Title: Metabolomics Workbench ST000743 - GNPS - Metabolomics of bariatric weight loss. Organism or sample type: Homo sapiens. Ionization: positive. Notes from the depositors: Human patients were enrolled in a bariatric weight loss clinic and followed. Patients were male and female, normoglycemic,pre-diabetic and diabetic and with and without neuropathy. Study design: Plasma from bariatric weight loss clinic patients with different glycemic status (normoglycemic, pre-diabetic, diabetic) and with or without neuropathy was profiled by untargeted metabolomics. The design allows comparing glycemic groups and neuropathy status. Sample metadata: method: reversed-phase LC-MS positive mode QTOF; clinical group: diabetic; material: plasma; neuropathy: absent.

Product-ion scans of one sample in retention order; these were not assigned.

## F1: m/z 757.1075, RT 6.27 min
184.0730 100
185.0756 13

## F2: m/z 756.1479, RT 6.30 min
184.0737 100
185.0780 5
186.0809 4

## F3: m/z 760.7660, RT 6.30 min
124.9999 6
184.0726 100
185.0757 56
186.0773 30
758.1475 11

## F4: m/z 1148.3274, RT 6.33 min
184.0720 12
721.4916 5
758.5704 80
759.5645 16
780.5524 100
810.5677 4
810.6252 13
1148.3291 52

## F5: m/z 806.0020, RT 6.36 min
184.0731 100
185.0772 5
601.5063 5
601.5322 7
622.4818 8
623.5046 40
746.4927 5
747.4967 51
747.5499 6
747.5823 16
780.5480 10
781.5667 6
784.5876 81
785.5882 95
786.5912 35

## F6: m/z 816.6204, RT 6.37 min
184.0736 14
758.5685 100

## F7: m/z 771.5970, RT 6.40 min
184.0730 45
185.0765 10
579.5286 10
580.5376 46
581.5347 28
581.5693 4
582.5410 100
754.5281 4
754.5571 19
758.5777 13

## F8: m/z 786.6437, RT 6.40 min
124.9998 5
184.0733 100
185.0761 50
186.0774 23
784.0790 12

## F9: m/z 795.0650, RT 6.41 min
184.0730 100
605.5610 42
623.5031 39
722.4598 17
747.5032 18
758.5666 51
758.5987 21
759.5750 67
780.5566 40
781.5426 43
781.5839 22
782.5454 40
782.5845 29
784.5861 99
785.5814 66
786.5845 16
786.6132 16
787.5869 24

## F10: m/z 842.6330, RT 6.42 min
184.0732 11
784.5834 100
842.6321 28

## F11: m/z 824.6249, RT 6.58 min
184.0730 18
766.5733 100

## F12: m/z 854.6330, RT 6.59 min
184.0725 11
796.5805 100
854.6362 55

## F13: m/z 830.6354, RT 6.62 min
184.0730 17
647.4992 7
743.5799 5
771.4896 13
772.5819 100

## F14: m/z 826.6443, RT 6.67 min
184.0734 16
768.5862 100
826.6443 71

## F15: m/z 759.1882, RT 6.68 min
184.0734 100
185.0758 20
186.0777 4

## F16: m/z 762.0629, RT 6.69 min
124.9997 7
184.0724 100
185.0755 29

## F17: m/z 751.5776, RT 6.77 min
203.1791 5
361.2738 92
362.2770 100
364.2595 5
387.2899 9
388.2917 13
390.2761 72
391.2806 64
484.2823 9
485.2839 13
609.5225 6
610.5272 84
733.5352 11
749.1480 4

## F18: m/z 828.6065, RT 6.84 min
184.0741 17
185.0771 1
770.6100 18
810.6020 6
811.6031 2
828.6055 100

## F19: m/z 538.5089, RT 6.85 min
236.2371 11
252.2711 5
264.2687 66
281.0491 6
282.2788 9
283.0469 9
417.0357 8
502.4958 8
505.1065 6
520.5086 100
521.1386 7

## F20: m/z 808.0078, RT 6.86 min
146.9824 5
184.0730 65
185.0762 6
603.5338 7
625.5206 34
749.5084 39
786.6011 70
787.6027 100
788.6030 28

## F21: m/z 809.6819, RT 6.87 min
184.0737 100
626.5193 11
750.5131 12
786.5913 10
791.6403 7

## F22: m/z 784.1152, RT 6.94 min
184.0729 100
185.0756 7

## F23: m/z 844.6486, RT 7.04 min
184.0736 13
786.5997 100

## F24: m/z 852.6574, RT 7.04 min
184.0735 12
574.5164 15
793.5057 13
794.6038 100

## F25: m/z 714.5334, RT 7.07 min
293.2816 2
337.2738 32
378.2773 16
441.3329 2
460.2636 2
460.2868 2
551.5023 8
573.5226 11
714.5433 100

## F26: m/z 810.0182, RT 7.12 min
184.0730 100

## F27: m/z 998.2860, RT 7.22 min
266.9957 3
281.0532 7
341.0251 3
355.0696 13
371.1046 18
429.0844 15
445.1064 4
445.1283 11
503.0893 3
503.1158 3
577.1187 2
579.5141 2
579.5394 2
593.1494 2
651.1456 2
963.2406 6
963.2789 5
998.2884 100

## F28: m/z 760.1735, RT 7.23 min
184.0732 100
185.0761 7

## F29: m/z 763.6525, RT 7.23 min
124.9999 6
184.0730 100
185.0759 39
761.1676 10

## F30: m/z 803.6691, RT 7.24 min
184.0726 100
185.0776 6
385.2736 17
386.2737 24
413.2676 6
418.3145 7
419.3067 16
579.5322 65
579.5627 9
702.5283 11
744.5692 9
745.5582 6
745.6035 5
785.6486 6
788.6191 11
796.5726 5
796.6147 4
796.6470 7

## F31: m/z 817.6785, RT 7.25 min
184.0737 12
185.0768 1
186.0771 1
465.3464 1
610.6023 1
634.6155 1
758.5189 2
758.5998 4
759.5759 4
759.6310 14
761.5786 2
788.0994 1
799.6638 1
811.6692 2
817.6700 100

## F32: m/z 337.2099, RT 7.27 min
59.0631 100
337.2104 62

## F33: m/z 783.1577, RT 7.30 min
184.0736 100
185.0762 11
641.5846 6

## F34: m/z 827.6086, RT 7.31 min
184.0730 100
185.0753 12
647.6247 12
665.6320 27
767.4874 6
767.5028 6
767.5220 9
768.5012 34
769.5914 5
769.6097 8
796.6676 5
809.6573 20

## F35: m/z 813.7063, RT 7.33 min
184.0731 100
185.0761 38
186.0776 13
795.6631 9
811.0721 5

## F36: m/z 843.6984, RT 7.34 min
184.0731 16
785.6504 100
843.6913 36

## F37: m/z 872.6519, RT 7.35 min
184.0726 11
814.6262 38
872.6501 100

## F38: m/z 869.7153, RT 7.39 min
184.0728 14
811.5917 10
811.6650 100
869.7137 18

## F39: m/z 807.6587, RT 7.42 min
184.0736 19
624.5672 61
748.5584 100

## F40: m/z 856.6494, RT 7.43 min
184.0730 13
798.6339 73
856.6432 100

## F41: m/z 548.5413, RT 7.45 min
82.0674 2
236.2372 29
254.2428 1
264.2674 24
282.2837 7
530.5491 3
531.4110 3
548.5364 100

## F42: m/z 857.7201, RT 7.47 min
184.0737 12
799.6565 100

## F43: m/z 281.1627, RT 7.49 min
123.0342 4
149.0230 54
150.0274 72
151.0271 100
205.0856 5
206.0914 6
207.0889 13
281.1654 27

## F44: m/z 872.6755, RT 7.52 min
184.0729 15
813.5670 4
814.6281 100

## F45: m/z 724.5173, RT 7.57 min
496.2673 5
552.3293 11
608.3930 21
663.4533 9
664.4551 100
724.5146 43

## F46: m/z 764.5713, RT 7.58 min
102.1286 12
184.0735 2
495.2660 3
551.3262 3
579.5348 3
607.3909 5
663.4515 21
764.5734 100

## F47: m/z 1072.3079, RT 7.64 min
223.0673 1
281.0522 3
297.0845 1
341.0172 3
355.0705 11
371.0993 11
429.0901 7
445.1185 9
503.1169 3
519.1346 2
577.1414 1
663.4343 1
664.4581 5
665.4581 5
681.5031 1
815.2125 1
1037.2720 9
1072.3038 100

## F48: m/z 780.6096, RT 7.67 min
389.3064 100
392.2909 48
466.3314 5
512.3060 4
639.5723 33
762.5654 5

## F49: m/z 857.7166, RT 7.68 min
184.0737 15
799.6587 100

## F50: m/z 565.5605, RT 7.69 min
264.2682 1
281.2950 8
282.2785 27
299.3085 10
309.3287 16
310.3095 23
327.3412 10
417.3220 4
426.3321 2
565.5641 100

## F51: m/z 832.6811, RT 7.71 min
184.0728 11
612.6131 5
630.6108 4
774.6323 100

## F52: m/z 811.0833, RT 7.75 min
184.0734 22
626.5848 7
627.5834 67
750.5771 8
751.5795 100
752.5832 12

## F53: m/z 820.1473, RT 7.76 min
184.0750 5
586.5807 1
604.6096 1
605.6161 1
606.6219 1
612.6255 2
613.5972 2
630.6144 3
636.6362 2
760.6222 2
761.5577 1
762.5887 4
762.6205 3
790.0772 1
790.6188 5
793.5683 1
817.5309 2
820.1473 100

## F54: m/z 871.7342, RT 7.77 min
184.0734 13
813.6833 100
871.7355 20

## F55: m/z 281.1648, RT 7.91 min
149.0229 52
150.0269 70
151.0285 100
205.0849 5
206.0892 9
207.0923 14
281.1682 19

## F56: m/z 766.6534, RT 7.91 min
184.0724 4
236.2394 1
252.2717 1
264.2690 11
574.5776 3
581.5372 1
586.5848 4
586.6144 2
588.6091 1
588.6338 1
604.6006 3
665.4487 1
707.4672 1
723.5425 1
749.5099 1
766.6508 100

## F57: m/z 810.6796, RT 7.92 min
184.0731 30
264.2695 21
612.6079 12
627.5886 9
630.6178 46
648.6292 6
751.5742 21
792.6679 100

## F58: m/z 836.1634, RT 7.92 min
652.5963 67
653.5978 57
776.5876 82
777.5921 100
836.1512 7

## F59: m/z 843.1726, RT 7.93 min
184.0729 87
653.5806 30
667.6317 30
777.5735 19
777.5956 19
784.5969 9
785.5934 64
785.6567 9
790.6045 19
791.6260 17
813.6581 26
823.6611 16
835.6567 71
835.6876 10
836.6421 11
836.6691 34
836.7090 13
843.1645 100

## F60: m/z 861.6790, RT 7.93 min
184.0729 4
678.6182 6
802.6096 14
802.6924 3
803.6851 31
823.6660 5
824.6710 3
861.6771 100
